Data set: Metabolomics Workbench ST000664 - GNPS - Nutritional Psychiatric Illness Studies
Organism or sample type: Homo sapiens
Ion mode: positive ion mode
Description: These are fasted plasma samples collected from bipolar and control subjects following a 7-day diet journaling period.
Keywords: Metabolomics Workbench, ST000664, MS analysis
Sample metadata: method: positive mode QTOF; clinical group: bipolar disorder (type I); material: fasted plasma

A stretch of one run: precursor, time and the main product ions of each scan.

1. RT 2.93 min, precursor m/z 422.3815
319.2816 -> I=100.0
405.3563 -> I=37.8
151.0960 -> I=20.1
89.0617 -> I=13.0
133.0855 -> I=12.4
387.3345 -> I=10.1
149.0258 -> I=6.0
127.1138 -> I=4.5
301.2768 -> I=3.6
71.0895 -> I=3.1

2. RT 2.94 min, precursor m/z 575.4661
575.4641 -> I=100.0
557.4617 -> I=39.8
539.4391 -> I=11.4
433.3322 -> I=11.1
403.3566 -> I=9.9
521.4327 -> I=9.8
433.1576 -> I=8.2
377.0796 -> I=6.8
447.3496 -> I=5.2
461.3701 -> I=4.4

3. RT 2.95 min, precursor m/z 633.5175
633.5192 -> I=100.0
59.0618 -> I=18.3
595.4258 -> I=3.7
353.2000 -> I=0.9
184.0755 -> I=0.7

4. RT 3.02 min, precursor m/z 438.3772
239.1487 -> I=100.0
438.3748 -> I=94.6
421.3503 -> I=41.3
403.3458 -> I=27.0
133.0857 -> I=20.0
89.0599 -> I=19.2
177.1142 -> I=10.1
59.0639 -> I=6.9
403.3604 -> I=6.0
149.0248 -> I=5.2

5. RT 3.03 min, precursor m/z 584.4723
584.4689 -> I=100.0
371.2277 -> I=26.5
567.4396 -> I=19.1
567.4620 -> I=10.7
133.0863 -> I=8.9
549.4332 -> I=6.7
177.1157 -> I=5.4
89.0606 -> I=4.8
195.0407 -> I=4.3
549.4748 -> I=4.2

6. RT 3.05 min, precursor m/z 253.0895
195.0356 -> I=100.0
116.9678 -> I=72.7
59.0628 -> I=43.5
253.0882 -> I=9.6
134.9781 -> I=5.2
88.9366 -> I=4.2
114.9524 -> I=2.7
152.9881 -> I=2.6

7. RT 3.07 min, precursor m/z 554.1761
371.0999 -> I=100.0
355.0698 -> I=72.2
223.0641 -> I=30.2
281.0519 -> I=22.5
266.9969 -> I=17.1
554.1698 -> I=13.2
537.1481 -> I=11.4
297.0827 -> I=8.9
207.0305 -> I=7.0
519.1356 -> I=6.3

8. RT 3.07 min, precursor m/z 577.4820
577.4790 -> I=100.0
559.4688 -> I=94.8
391.3567 -> I=12.4
405.3703 -> I=8.6
279.2360 -> I=7.9
541.4494 -> I=5.2
435.1595 -> I=5.0
541.4721 -> I=4.8
319.2633 -> I=4.6
447.3725 -> I=4.5

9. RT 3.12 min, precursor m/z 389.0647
195.0361 -> I=100.0
116.9682 -> I=29.7
371.0544 -> I=20.4
389.0662 -> I=5.8
134.9790 -> I=3.5
152.9907 -> I=2.3

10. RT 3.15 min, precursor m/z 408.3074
250.1788 -> I=100.0
408.3078 -> I=83.6
221.1751 -> I=69.6
266.1721 -> I=41.7
406.3000 -> I=31.1
362.2935 -> I=16.4
149.0225 -> I=15.5
81.0190 -> I=14.8
178.1194 -> I=13.9
195.1205 -> I=10.5

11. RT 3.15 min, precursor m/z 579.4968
579.4901 -> I=100.0
561.4988 -> I=23.9
543.4684 -> I=13.2
561.4731 -> I=13.2
279.2342 -> I=5.7
519.2436 -> I=5.4
59.0626 -> I=5.0
401.3338 -> I=4.5
171.0986 -> I=3.8
391.3901 -> I=3.1

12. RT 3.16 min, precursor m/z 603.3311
603.3309 -> I=100.0
435.1740 -> I=11.9
545.2668 -> I=11.4
59.0628 -> I=7.9
543.3791 -> I=4.8
543.3478 -> I=4.8
545.1061 -> I=4.0
217.0184 -> I=3.5
323.2843 -> I=3.1
272.0596 -> I=2.8

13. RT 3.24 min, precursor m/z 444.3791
324.2314 -> I=100.0
310.2137 -> I=85.1
444.3797 -> I=77.2
384.2546 -> I=43.7
59.0630 -> I=41.3
100.1132 -> I=40.6
323.2269 -> I=32.1
309.2139 -> I=30.8
342.2333 -> I=19.9
328.2264 -> I=17.7

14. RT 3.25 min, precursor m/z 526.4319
526.4283 -> I=100.0
466.2578 -> I=40.9
327.2054 -> I=38.2
509.4108 -> I=18.1
406.2290 -> I=14.4
133.0858 -> I=10.8
177.1115 -> I=10.2
89.0596 -> I=6.9
391.2146 -> I=6.2
446.2357 -> I=5.0

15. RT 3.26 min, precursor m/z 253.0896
195.0359 -> I=100.0
116.9684 -> I=73.7
59.0629 -> I=46.9
253.0877 -> I=8.6
134.9785 -> I=5.1
88.9370 -> I=2.8
152.9884 -> I=2.7
114.9550 -> I=2.7

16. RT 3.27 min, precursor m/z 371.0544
371.0542 -> I=100.0
195.0359 -> I=66.4
116.9695 -> I=22.6
329.0100 -> I=21.2
292.9970 -> I=14.8
59.0627 -> I=14.0
310.9875 -> I=12.2
268.9515 -> I=6.4
355.0609 -> I=4.9
232.9772 -> I=4.0

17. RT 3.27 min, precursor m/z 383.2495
323.2265 -> I=100.0
383.2483 -> I=19.0
341.2358 -> I=16.2
322.1914 -> I=2.1

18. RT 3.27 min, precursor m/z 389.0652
195.0364 -> I=100.0
116.9679 -> I=30.2
371.0534 -> I=18.3
389.0674 -> I=7.2
329.2436 -> I=7.1
134.9780 -> I=4.2

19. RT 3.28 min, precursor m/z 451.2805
451.2778 -> I=100.0
59.0619 -> I=45.3
433.3746 -> I=32.5
389.2553 -> I=24.6
416.3398 -> I=17.0
415.3649 -> I=17.0
390.9884 -> I=12.3
315.2280 -> I=7.4

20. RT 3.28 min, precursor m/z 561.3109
217.0184 -> I=100.0
561.3090 -> I=24.8
367.2852 -> I=11.5

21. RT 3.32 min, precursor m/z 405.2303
405.2292 -> I=100.0
323.2274 -> I=27.7
195.0400 -> I=16.5
322.1936 -> I=4.1
59.0689 -> I=4.1
95.0868 -> I=3.0
341.2404 -> I=2.8
60.0681 -> I=1.8
116.9684 -> I=1.7

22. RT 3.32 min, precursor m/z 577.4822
517.2540 -> I=100.0
559.4690 -> I=68.1
577.4780 -> I=53.8
232.9840 -> I=23.5
405.3713 -> I=14.2
449.3504 -> I=11.8
541.4580 -> I=8.5
431.3523 -> I=8.4
419.3878 -> I=7.9
535.2548 -> I=7.4

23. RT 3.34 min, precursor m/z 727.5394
667.5142 -> I=100.0
607.4962 -> I=23.3
443.2694 -> I=22.5
323.2237 -> I=19.0
309.2114 -> I=17.0
383.2525 -> I=9.6
341.2359 -> I=7.0
727.5316 -> I=6.6
327.2157 -> I=3.3
442.9806 -> I=3.1

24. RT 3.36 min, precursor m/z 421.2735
421.2693 -> I=100.0
169.0268 -> I=74.5
112.9996 -> I=21.9
380.2357 -> I=13.9
256.9655 -> I=7.4
339.1916 -> I=7.3
300.9905 -> I=6.3
376.2650 -> I=6.2
59.0630 -> I=6.1
257.0022 -> I=5.4

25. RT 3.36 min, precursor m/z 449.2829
367.2855 -> I=100.0
389.2628 -> I=38.8
195.0372 -> I=36.0
431.3722 -> I=29.3
59.0636 -> I=26.7
431.3416 -> I=19.5
372.1030 -> I=15.4
104.9954 -> I=12.5
243.0181 -> I=11.1
315.2304 -> I=11.1

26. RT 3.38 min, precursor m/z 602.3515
602.3525 -> I=100.0
408.3065 -> I=20.7
217.0173 -> I=17.1
250.1778 -> I=13.7
221.1735 -> I=12.0
266.1718 -> I=5.2
482.2108 -> I=3.8
362.2957 -> I=3.6
384.1899 -> I=2.3
220.1661 -> I=2.2

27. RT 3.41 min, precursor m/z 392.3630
59.0630 -> I=100.0
392.3612 -> I=45.8
149.0263 -> I=19.8
351.3086 -> I=11.9
150.0261 -> I=8.6
195.0342 -> I=7.9
168.0373 -> I=4.3
167.0435 -> I=3.4
234.2158 -> I=3.1
113.0642 -> I=2.1

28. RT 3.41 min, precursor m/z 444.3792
444.3802 -> I=100.0
59.0630 -> I=92.3
324.2285 -> I=13.3
310.2153 -> I=4.6
323.2260 -> I=3.7

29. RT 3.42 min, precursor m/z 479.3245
479.3279 -> I=100.0
59.0626 -> I=41.3
461.3880 -> I=11.2
323.2258 -> I=5.6
195.0325 -> I=5.6
89.0591 -> I=1.0

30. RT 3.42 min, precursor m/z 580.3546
195.0367 -> I=100.0
580.3564 -> I=26.7
545.4658 -> I=6.0
116.9656 -> I=3.1
545.5020 -> I=3.0
134.9822 -> I=3.0

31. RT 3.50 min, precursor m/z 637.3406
637.3395 -> I=100.0
581.2815 -> I=16.8
353.1889 -> I=10.4
297.1278 -> I=3.0
525.2256 -> I=2.2
165.0305 -> I=2.0
525.2056 -> I=2.0
241.0640 -> I=1.5
628.9485 -> I=0.9
635.2945 -> I=0.7

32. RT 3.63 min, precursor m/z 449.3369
449.3383 -> I=100.0
59.0627 -> I=98.8
195.0382 -> I=8.6
414.3484 -> I=2.9
243.0109 -> I=2.5
279.2325 -> I=2.0

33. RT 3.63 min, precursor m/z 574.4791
557.4587 -> I=100.0
574.4773 -> I=99.2
277.2169 -> I=17.8
279.2368 -> I=13.4
539.4435 -> I=9.7
473.3595 -> I=9.4
556.4517 -> I=9.1
521.4405 -> I=7.9
487.3732 -> I=6.6
556.3339 -> I=5.2

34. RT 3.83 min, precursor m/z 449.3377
449.3393 -> I=100.0
59.0627 -> I=94.2
195.0356 -> I=12.5
116.9699 -> I=2.4
328.9369 -> I=2.0

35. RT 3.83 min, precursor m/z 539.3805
539.3879 -> I=100.0
59.0622 -> I=20.6
479.2690 -> I=13.5
495.3093 -> I=10.0
104.1069 -> I=6.7
465.1530 -> I=2.4
105.1105 -> I=2.3
184.0695 -> I=1.5

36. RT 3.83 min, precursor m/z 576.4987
559.4705 -> I=100.0
576.4912 -> I=79.8
279.2299 -> I=56.2
541.4567 -> I=14.1
523.4498 -> I=8.9
305.2490 -> I=6.8
95.0874 -> I=5.8
209.1539 -> I=5.5
173.1342 -> I=3.9
417.3544 -> I=3.9

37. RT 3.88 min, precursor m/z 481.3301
327.2885 -> I=100.0
481.3264 -> I=21.5
421.2677 -> I=19.0
446.3714 -> I=18.3
167.0704 -> I=10.9
428.3599 -> I=8.8
169.0252 -> I=7.9
463.3138 -> I=7.4
195.0352 -> I=6.2
372.0901 -> I=5.7

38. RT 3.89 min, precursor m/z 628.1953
371.1009 -> I=100.0
355.0686 -> I=80.3
628.1931 -> I=54.5
445.1136 -> I=30.1
281.0540 -> I=25.3
266.9985 -> I=21.9
341.0219 -> I=21.0
223.0625 -> I=19.9
429.0937 -> I=10.9
415.2536 -> I=9.2

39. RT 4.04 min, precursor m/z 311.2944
232.9837 -> I=100.0
239.2385 -> I=70.3
294.2049 -> I=63.7
293.0050 -> I=60.3
221.1174 -> I=40.7
148.8900 -> I=32.2
146.8718 -> I=26.1
195.0366 -> I=23.9
71.0874 -> I=23.1
251.0012 -> I=21.7

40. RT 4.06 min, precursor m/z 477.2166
435.1708 -> I=100.0
229.0012 -> I=69.8
477.2186 -> I=58.9
183.0411 -> I=27.5
165.0300 -> I=20.3
379.1068 -> I=14.1
117.0095 -> I=8.2
59.0626 -> I=5.6
147.0177 -> I=5.3
460.2798 -> I=5.2

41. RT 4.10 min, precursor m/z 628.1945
371.1024 -> I=100.0
355.0711 -> I=96.5
628.1949 -> I=58.5
445.1206 -> I=28.9
223.0648 -> I=23.5
266.9995 -> I=21.5
281.0514 -> I=19.8
341.0183 -> I=18.3
429.0915 -> I=13.1
297.0831 -> I=8.4

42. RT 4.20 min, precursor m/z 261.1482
98.9768 -> I=100.0
99.9776 -> I=34.8
159.0311 -> I=33.9
158.9948 -> I=21.0
201.0499 -> I=19.9
141.0063 -> I=18.0
220.0492 -> I=15.6
140.0032 -> I=15.2
160.0321 -> I=11.1
217.0146 -> I=10.3

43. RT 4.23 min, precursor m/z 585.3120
195.0364 -> I=100.0
585.3101 -> I=22.5
116.9674 -> I=11.0
465.3552 -> I=3.8
371.2311 -> I=2.5
152.9928 -> I=2.0

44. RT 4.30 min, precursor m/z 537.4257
537.4269 -> I=100.0
59.0624 -> I=24.0
195.0364 -> I=13.2
281.0574 -> I=7.0
337.2104 -> I=6.1
433.2865 -> I=5.6
282.0512 -> I=5.2
281.0475 -> I=2.1
239.0001 -> I=1.8
477.3232 -> I=1.7

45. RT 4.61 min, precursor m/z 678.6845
339.3451 -> I=100.0
340.3464 -> I=99.3
678.6862 -> I=91.8
338.3431 -> I=40.4
341.3516 -> I=37.8
323.3244 -> I=12.5
341.0964 -> I=12.2
322.3200 -> I=11.7
321.3158 -> I=6.4
304.3101 -> I=5.8

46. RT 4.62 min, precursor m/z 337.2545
279.0935 -> I=100.0
59.0641 -> I=29.6
201.0471 -> I=9.8
174.9217 -> I=6.1
121.1015 -> I=5.1
189.1598 -> I=3.2

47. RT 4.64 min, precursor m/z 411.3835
217.0179 -> I=100.0
411.3845 -> I=41.0
109.1022 -> I=27.3
338.3423 -> I=22.4
393.3712 -> I=8.0
67.0561 -> I=6.6
394.2257 -> I=6.2
149.0272 -> I=4.1
267.2666 -> I=3.6
127.1120 -> I=3.3

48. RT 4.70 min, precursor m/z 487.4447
487.4466 -> I=100.0
59.0636 -> I=67.6
427.0117 -> I=32.8
445.3691 -> I=19.8
469.3555 -> I=12.4
427.2429 -> I=11.3
232.9829 -> I=9.5
324.9043 -> I=9.4
427.3487 -> I=6.5
270.2444 -> I=6.0

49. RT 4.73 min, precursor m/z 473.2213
417.1591 -> I=100.0
473.2209 -> I=41.3
361.0949 -> I=12.0
147.0206 -> I=11.7
305.0337 -> I=5.2
165.0316 -> I=4.6
229.0024 -> I=4.3
147.1171 -> I=4.1
210.9920 -> I=2.9
361.1931 -> I=2.1

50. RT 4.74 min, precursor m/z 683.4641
683.4619 -> I=100.0
624.4332 -> I=23.8
500.4399 -> I=20.9
623.3205 -> I=17.5
59.0619 -> I=11.8
643.2808 -> I=8.2
622.3122 -> I=8.0
511.1953 -> I=7.1
623.2974 -> I=7.0
623.4175 -> I=6.8

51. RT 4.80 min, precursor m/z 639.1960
622.3116 -> I=100.0
566.2501 -> I=36.9
510.1878 -> I=33.5
509.1846 -> I=20.9
621.3099 -> I=12.9
454.1267 -> I=11.2
565.2477 -> I=9.5
336.1811 -> I=8.4
453.1223 -> I=8.1
335.1774 -> I=7.2

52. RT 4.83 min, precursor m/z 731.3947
731.3931 -> I=100.0
111.0924 -> I=73.8
184.0726 -> I=7.9
643.2909 -> I=6.4
414.3031 -> I=6.2
714.5569 -> I=5.5
463.3387 -> I=2.9
673.5216 -> I=2.8
646.3105 -> I=2.5
713.4724 -> I=1.7

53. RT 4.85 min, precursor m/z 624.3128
624.3175 -> I=100.0
568.2609 -> I=16.0
512.1940 -> I=14.6
511.1889 -> I=11.8
456.1286 -> I=4.8
567.2565 -> I=4.0
455.1241 -> I=3.8
280.1165 -> I=2.4
337.1879 -> I=2.3
510.1902 -> I=2.2

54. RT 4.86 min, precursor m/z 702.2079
355.0688 -> I=100.0
643.2911 -> I=98.7
371.1030 -> I=85.5
429.0872 -> I=73.2
644.2946 -> I=69.4
445.1206 -> I=59.3
341.0175 -> I=50.6
281.0504 -> I=32.4
267.0007 -> I=18.8
223.0644 -> I=15.6

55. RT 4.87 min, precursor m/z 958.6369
621.3103 -> I=100.0
958.6467 -> I=46.0
565.2499 -> I=10.1
509.1891 -> I=7.9
338.3407 -> I=6.3
335.1803 -> I=2.3

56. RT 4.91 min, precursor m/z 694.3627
621.3099 -> I=100.0
579.5330 -> I=86.9
509.1843 -> I=14.5
565.2441 -> I=7.3
184.0736 -> I=5.2
74.0982 -> I=4.6
453.1238 -> I=3.4
335.1764 -> I=2.2
223.0513 -> I=2.1

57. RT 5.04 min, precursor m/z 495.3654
419.3517 -> I=100.0
495.3680 -> I=79.2
153.0546 -> I=20.8
125.0598 -> I=11.3
169.0509 -> I=4.6
363.3300 -> I=3.1
59.0639 -> I=2.8
413.2641 -> I=2.6
239.1245 -> I=2.6
157.0501 -> I=2.6

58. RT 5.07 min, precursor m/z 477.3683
477.3739 -> I=100.0
59.0624 -> I=64.0
417.1653 -> I=14.3
361.0880 -> I=8.2
314.9857 -> I=7.6
335.1803 -> I=5.9
279.1126 -> I=5.4
417.1482 -> I=4.4

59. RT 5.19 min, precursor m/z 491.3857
491.3829 -> I=100.0
59.0626 -> I=71.1
379.1540 -> I=11.4
297.1994 -> I=10.1
100.1133 -> I=2.0

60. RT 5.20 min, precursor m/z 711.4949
711.4897 -> I=100.0
697.5258 -> I=23.2
514.4620 -> I=16.7
59.0645 -> I=11.4
528.4794 -> I=10.9
514.4347 -> I=4.6
638.4404 -> I=3.1
638.4654 -> I=3.1
528.5087 -> I=2.8
514.4803 -> I=2.5

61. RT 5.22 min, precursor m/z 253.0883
195.0365 -> I=100.0
116.9687 -> I=71.9
59.0633 -> I=37.8
253.0919 -> I=9.9
134.9790 -> I=6.0
88.9377 -> I=3.1
114.9522 -> I=3.0
152.9893 -> I=2.3

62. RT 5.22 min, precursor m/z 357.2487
357.2527 -> I=100.0
348.2462 -> I=41.1
162.9462 -> I=24.5
264.2684 -> I=16.4
118.9208 -> I=9.3
236.2384 -> I=9.1
222.0166 -> I=8.1
340.3633 -> I=5.0
347.1712 -> I=4.5
86.0968 -> I=3.9

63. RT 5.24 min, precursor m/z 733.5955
675.5422 -> I=100.0
184.0739 -> I=35.5
733.5886 -> I=20.1

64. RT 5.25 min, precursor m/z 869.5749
675.5447 -> I=100.0
184.0735 -> I=21.8
869.5790 -> I=15.4

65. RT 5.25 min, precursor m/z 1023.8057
697.5204 -> I=100.0
675.5566 -> I=74.5
697.5558 -> I=43.7
1023.7961 -> I=40.9
519.4980 -> I=31.1
262.2536 -> I=19.3
638.4649 -> I=12.9
514.4579 -> I=11.6
1005.6505 -> I=10.8
681.5609 -> I=10.7

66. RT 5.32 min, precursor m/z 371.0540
371.0553 -> I=100.0
195.0355 -> I=66.7
116.9686 -> I=49.2
329.0064 -> I=17.5
361.7511 -> I=12.0
59.0627 -> I=11.5
263.2559 -> I=10.7
162.9456 -> I=10.3
268.9509 -> I=8.8
310.9948 -> I=8.4

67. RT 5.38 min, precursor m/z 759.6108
701.5588 -> I=100.0
184.0737 -> I=28.3
759.6060 -> I=16.1

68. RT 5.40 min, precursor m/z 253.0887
195.0371 -> I=100.0
116.9683 -> I=74.7
59.0635 -> I=44.9
134.9796 -> I=6.6
152.9896 -> I=3.0
114.9513 -> I=2.7
88.9373 -> I=2.7

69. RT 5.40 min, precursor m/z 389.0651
195.0362 -> I=100.0
116.9679 -> I=26.6
371.0550 -> I=17.4
389.0658 -> I=7.1
134.9789 -> I=3.7

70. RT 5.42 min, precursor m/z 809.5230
809.5214 -> I=100.0
724.5511 -> I=88.4
724.5300 -> I=69.9
184.0711 -> I=26.8
665.4885 -> I=21.9
751.5804 -> I=18.4
540.4719 -> I=17.8
665.4584 -> I=17.3
579.5206 -> I=16.2
799.5420 -> I=13.6

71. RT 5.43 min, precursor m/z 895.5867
701.5576 -> I=100.0
895.5857 -> I=19.6
184.0737 -> I=19.0

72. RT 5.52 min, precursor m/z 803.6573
803.6617 -> I=100.0
184.0734 -> I=26.2
786.5082 -> I=3.7
744.4504 -> I=3.0
785.6422 -> I=2.0
350.1718 -> I=1.6
429.3722 -> I=1.3
185.0772 -> I=1.3
743.4769 -> I=1.2
772.5251 -> I=1.1

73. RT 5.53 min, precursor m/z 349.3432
349.3476 -> I=100.0
307.9830 -> I=30.1
288.9936 -> I=16.4
113.0613 -> I=14.2
307.9724 -> I=13.1
286.8923 -> I=10.9
172.0910 -> I=8.4
155.1176 -> I=8.0
114.0660 -> I=7.1
271.9397 -> I=7.1

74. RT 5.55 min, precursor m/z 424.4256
59.0628 -> I=100.0
424.4264 -> I=48.1
364.2581 -> I=32.7
355.2542 -> I=9.6
407.3407 -> I=9.4
239.1487 -> I=8.7
364.7613 -> I=6.2
162.9458 -> I=4.4
250.2516 -> I=3.1
418.2060 -> I=2.4

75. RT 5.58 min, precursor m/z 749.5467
749.5534 -> I=100.0
690.4838 -> I=20.3
566.4950 -> I=19.3
691.5710 -> I=14.2
184.0740 -> I=6.5
526.4852 -> I=2.5
690.5330 -> I=2.0
185.0794 -> I=1.6
711.5164 -> I=1.2
701.5675 -> I=1.2

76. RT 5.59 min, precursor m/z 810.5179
625.5194 -> I=100.0
184.0722 -> I=11.4
339.2888 -> I=5.6
580.5299 -> I=5.6
752.5256 -> I=5.1
712.5465 -> I=3.8
616.1828 -> I=3.8
576.5058 -> I=3.5
689.5534 -> I=3.3
341.3012 -> I=2.3

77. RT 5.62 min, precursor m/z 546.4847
100.1135 -> I=100.0
546.4928 -> I=76.2
466.4085 -> I=11.2
83.0904 -> I=10.8

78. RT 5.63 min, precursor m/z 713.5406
713.5487 -> I=100.0
654.4692 -> I=29.7
530.4841 -> I=10.4
184.0730 -> I=3.1
653.4496 -> I=2.6
528.4782 -> I=2.0
529.4553 -> I=1.2
653.4778 -> I=0.9
529.4739 -> I=0.8

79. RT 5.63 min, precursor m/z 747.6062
747.6012 -> I=100.0
689.5589 -> I=91.6
184.0733 -> I=54.2

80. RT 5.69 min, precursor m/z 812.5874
754.5365 -> I=100.0
812.5895 -> I=28.8
184.0737 -> I=13.7
627.5299 -> I=2.4

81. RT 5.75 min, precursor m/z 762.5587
762.5583 -> I=100.0
184.0737 -> I=17.1
621.4940 -> I=11.9
704.5112 -> I=1.8
577.5036 -> I=1.5
704.5790 -> I=1.5
704.5390 -> I=1.0
745.5409 -> I=0.6
723.5244 -> I=0.6
569.4560 -> I=0.6

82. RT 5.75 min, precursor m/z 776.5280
776.5198 -> I=100.0
593.4635 -> I=15.0
717.4487 -> I=11.9
184.0729 -> I=5.0
355.0650 -> I=3.8
371.1058 -> I=2.7
571.4755 -> I=2.3
445.1167 -> I=2.0
185.0775 -> I=1.7
341.0090 -> I=1.2

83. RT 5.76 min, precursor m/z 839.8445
781.5550 -> I=100.0
184.0736 -> I=10.9
579.5326 -> I=8.9
780.5526 -> I=5.1

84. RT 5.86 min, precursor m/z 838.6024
780.5516 -> I=100.0
838.6052 -> I=15.5
184.0737 -> I=12.6

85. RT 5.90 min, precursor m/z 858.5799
800.5797 -> I=100.0
858.5721 -> I=79.8
826.5918 -> I=25.1
184.0744 -> I=17.5
756.5723 -> I=15.1
761.5355 -> I=10.9
703.5934 -> I=8.8
756.5423 -> I=5.7
766.5662 -> I=4.6
703.5643 -> I=3.9

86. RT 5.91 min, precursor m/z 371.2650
371.2672 -> I=100.0
362.2596 -> I=34.5
162.9476 -> I=28.8
264.2672 -> I=18.0
195.0365 -> I=8.8
118.9203 -> I=6.3
180.9602 -> I=4.8
240.0314 -> I=4.6
86.0950 -> I=4.6
222.0223 -> I=4.4

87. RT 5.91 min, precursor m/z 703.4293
184.0737 -> I=100.0
685.5626 -> I=15.4
701.3153 -> I=8.8
125.0004 -> I=8.0
184.9631 -> I=4.3
86.0983 -> I=3.8

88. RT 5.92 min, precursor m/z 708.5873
708.5895 -> I=100.0
184.0742 -> I=47.5
186.0772 -> I=21.2
703.5724 -> I=18.1
185.0754 -> I=12.7
187.0833 -> I=7.4
125.0010 -> I=4.3
264.2655 -> I=3.4
703.6131 -> I=3.3
685.5437 -> I=3.3

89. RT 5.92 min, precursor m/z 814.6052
756.5521 -> I=100.0
814.6029 -> I=17.5
184.0738 -> I=13.8

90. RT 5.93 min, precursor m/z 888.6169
830.5661 -> I=100.0
888.6172 -> I=16.5
628.5370 -> I=12.3
184.0734 -> I=10.6
627.5319 -> I=2.2

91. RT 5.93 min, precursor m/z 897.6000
703.5736 -> I=100.0
184.0736 -> I=18.3
897.6017 -> I=16.9

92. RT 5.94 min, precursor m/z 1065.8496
703.5708 -> I=100.0
725.5568 -> I=63.9
1065.8386 -> I=28.8
184.0733 -> I=19.8
666.4833 -> I=15.3
542.4952 -> I=3.4
886.6292 -> I=2.7
704.5626 -> I=2.2

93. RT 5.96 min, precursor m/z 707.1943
184.0731 -> I=100.0
185.0762 -> I=47.8
186.0788 -> I=43.0
187.0805 -> I=9.5
704.5739 -> I=5.3
125.0011 -> I=5.2
703.5834 -> I=3.2
703.5565 -> I=2.9
86.0970 -> I=2.5
688.5626 -> I=2.4

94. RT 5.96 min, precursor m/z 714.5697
703.5727 -> I=100.0
666.4815 -> I=41.2
184.0739 -> I=35.8
542.4887 -> I=23.3
573.4899 -> I=16.4
704.5701 -> I=4.3

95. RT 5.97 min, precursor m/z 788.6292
788.6261 -> I=100.0
184.0735 -> I=23.7
730.5370 -> I=11.0
603.5342 -> I=8.1
647.5024 -> I=5.4
770.6151 -> I=1.0

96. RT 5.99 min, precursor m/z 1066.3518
703.5713 -> I=100.0
725.5557 -> I=80.2
704.5768 -> I=48.8
1066.3530 -> I=41.3
726.5598 -> I=36.3
184.0739 -> I=25.9
666.4846 -> I=19.0
667.4864 -> I=6.6
542.4824 -> I=4.2
543.4917 -> I=3.2

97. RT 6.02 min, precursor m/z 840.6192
782.5662 -> I=100.0
840.6199 -> I=13.7
184.0738 -> I=12.3

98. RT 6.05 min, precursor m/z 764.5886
706.5364 -> I=100.0
623.4998 -> I=41.3
184.0734 -> I=20.1
337.2734 -> I=3.1

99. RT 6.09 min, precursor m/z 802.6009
744.5510 -> I=100.0
184.0734 -> I=18.1
743.4634 -> I=8.2
619.4702 -> I=7.8
219.1748 -> I=6.8
220.1770 -> I=3.1

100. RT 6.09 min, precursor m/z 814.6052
756.5530 -> I=100.0
814.5978 -> I=28.0
184.0739 -> I=16.0
629.5414 -> I=3.2

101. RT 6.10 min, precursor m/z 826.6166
768.5547 -> I=100.0
184.0733 -> I=20.8
627.5395 -> I=3.9
808.5828 -> I=2.6

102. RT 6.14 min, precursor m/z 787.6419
729.5889 -> I=100.0
184.0738 -> I=25.2
727.5711 -> I=7.3

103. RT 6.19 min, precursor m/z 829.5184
770.4793 -> I=100.0
646.4865 -> I=85.8
771.5726 -> I=20.4
645.4852 -> I=13.0
769.4775 -> I=10.4
624.5068 -> I=8.4
184.0742 -> I=6.4
806.5681 -> I=3.8
146.9826 -> I=3.3
826.8832 -> I=3.2

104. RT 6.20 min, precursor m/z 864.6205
806.5666 -> I=100.0
864.6211 -> I=11.3
184.0745 -> I=10.3

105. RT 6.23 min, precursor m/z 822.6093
764.5539 -> I=100.0
184.0730 -> I=40.1
808.5827 -> I=2.2

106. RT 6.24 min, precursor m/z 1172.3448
806.5659 -> I=100.0
1172.3304 -> I=55.9
732.5512 -> I=47.1
184.0729 -> I=11.8
807.5706 -> I=8.7
782.5690 -> I=7.3
733.5538 -> I=6.3
770.5727 -> I=4.6
804.5491 -> I=4.0
783.5660 -> I=4.0

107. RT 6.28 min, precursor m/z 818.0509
759.5670 -> I=100.0
184.0737 -> I=17.6
760.5739 -> I=14.6
758.5677 -> I=5.4
185.0768 -> I=2.9

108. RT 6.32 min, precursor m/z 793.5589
184.0730 -> I=100.0
782.5643 -> I=79.4
783.5735 -> I=12.5
621.4854 -> I=11.5
784.5775 -> I=10.9
185.0759 -> I=10.5
759.5679 -> I=10.2
760.5806 -> I=9.5
758.5613 -> I=8.3
745.4756 -> I=7.5

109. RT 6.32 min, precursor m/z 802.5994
802.5901 -> I=100.0
184.0729 -> I=17.4
782.5697 -> I=11.2
758.5685 -> I=1.9
479.3313 -> I=1.0
744.5521 -> I=0.9
478.3236 -> I=0.7
783.5704 -> I=0.7
220.1777 -> I=0.7
502.3360 -> I=0.6

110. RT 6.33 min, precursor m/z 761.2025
184.0736 -> I=100.0
185.0768 -> I=38.0
186.0781 -> I=23.3
125.0002 -> I=3.6
187.0797 -> I=2.4

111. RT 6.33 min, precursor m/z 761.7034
184.0735 -> I=100.0
185.0764 -> I=51.0
186.0779 -> I=39.4
759.1270 -> I=7.1
187.0807 -> I=5.4
124.9999 -> I=3.3

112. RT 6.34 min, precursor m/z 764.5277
623.5021 -> I=100.0
764.5267 -> I=76.3
579.5341 -> I=39.8

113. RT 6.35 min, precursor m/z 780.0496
759.5712 -> I=100.0
758.5679 -> I=66.8
184.0734 -> I=59.7
760.5749 -> I=46.8
721.4759 -> I=7.9
185.0767 -> I=7.8
597.4834 -> I=6.3

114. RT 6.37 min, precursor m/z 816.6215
758.5673 -> I=100.0
184.0735 -> I=14.4
816.6216 -> I=13.8

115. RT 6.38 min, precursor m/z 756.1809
184.0727 -> I=100.0
185.0748 -> I=5.6
579.5413 -> I=5.0
754.1138 -> I=4.9
124.9985 -> I=2.3

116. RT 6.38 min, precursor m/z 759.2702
184.0731 -> I=100.0
185.0759 -> I=27.0
757.1342 -> I=11.5
125.0003 -> I=8.9
184.9628 -> I=4.7
86.0980 -> I=4.2
496.3396 -> I=3.0
497.3417 -> I=2.9

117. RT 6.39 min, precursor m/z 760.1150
184.0732 -> I=100.0
185.0762 -> I=35.8
186.0777 -> I=8.4
125.0003 -> I=6.9
757.1293 -> I=3.8
86.0980 -> I=3.3
758.1295 -> I=2.8

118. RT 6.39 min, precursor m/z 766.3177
758.5638 -> I=100.0
184.0726 -> I=58.7
625.5088 -> I=39.3
581.5403 -> I=20.2
580.5349 -> I=11.2
624.5081 -> I=5.6
579.5345 -> I=4.9
756.5460 -> I=3.4
732.5400 -> I=3.2
757.5399 -> I=2.2
